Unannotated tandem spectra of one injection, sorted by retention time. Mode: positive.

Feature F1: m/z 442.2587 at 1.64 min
86.096,6
160.106,7
169.134,7
171.079,6
180.082,6
183.121,6
185.164,18
209.092,9
213.091,17
230.113,100
231.116,7
244.131,14
253.132,7
303.073,6

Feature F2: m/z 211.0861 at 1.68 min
70.064,6
110.073,7
154.067,6
168.068,100
169.066,8
180.073,6
181.067,4
182.079,10
183.091,42
184.090,7
188.029,5
196.063,22
197.077,6
211.086,43

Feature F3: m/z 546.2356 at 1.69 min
157.094,21
185.088,29
187.102,16
215.135,26
230.117,12
235.094,34
263.065,9
269.054,8
282.153,9
287.132,9
332.144,100
347.076,10
350.170,9
458.090,8

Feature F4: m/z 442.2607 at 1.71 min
70.067,3
86.100,7
133.062,2
147.073,4
173.128,5
185.163,13
213.085,19
230.113,100
231.118,5
244.132,5

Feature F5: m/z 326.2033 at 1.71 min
70.070,9
129.101,8
140.004,7
167.158,8
170.055,8
183.150,21
196.977,9
213.122,100
214.127,14
229.156,8
244.077,11
255.083,8
282.120,10
294.130,8

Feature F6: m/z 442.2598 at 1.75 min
70.066,3
86.095,5
130.044,5
133.066,4
147.073,11
173.129,11
185.162,6
213.090,10
227.100,3
230.114,100
231.117,5
244.129,29
245.129,3
326.199,4

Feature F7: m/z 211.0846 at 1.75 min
79.052,2
119.056,2
145.049,3
157.056,2
167.066,3
168.067,70
169.069,9
182.079,9
183.090,32
184.098,4
184.973,2
196.062,35
197.068,9
211.085,100

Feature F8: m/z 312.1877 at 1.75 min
70.064,18
104.052,10
116.070,8
120.095,9
129.101,9
154.154,8
169.042,8
169.134,20
171.146,9
185.120,8
207.106,9
213.123,100
214.128,19
292.154,8

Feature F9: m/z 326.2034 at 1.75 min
70.067,18
86.099,11
90.035,9
98.062,9
116.068,14
146.033,11
150.089,13
152.064,9
172.039,16
213.124,100
214.127,10
215.126,10
254.137,9
324.110,8

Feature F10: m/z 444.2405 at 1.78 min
70.064,23
86.098,9
116.068,6
130.051,11
147.074,28
173.127,28
185.163,12
197.127,7
213.087,35
227.106,14
230.115,100
231.113,11
244.131,99
245.125,13

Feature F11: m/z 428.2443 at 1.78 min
70.066,12
86.099,15
98.056,6
130.047,10
147.074,18
157.130,11
185.122,6
200.076,7
212.136,6
215.070,7
217.124,7
233.065,6
244.128,100
341.046,6

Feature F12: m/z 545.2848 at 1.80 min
119.082,24
195.074,15
196.063,11
213.084,28
215.140,100
216.143,18
230.114,54
231.118,15
285.159,11
287.138,12
316.189,24
317.194,18
331.164,22
332.159,21

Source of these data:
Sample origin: Pseudomonas aeruginosa
Instrument: microTOF LC
Strain: PA14
Extract: ethyl acetate/methanol
Genotype: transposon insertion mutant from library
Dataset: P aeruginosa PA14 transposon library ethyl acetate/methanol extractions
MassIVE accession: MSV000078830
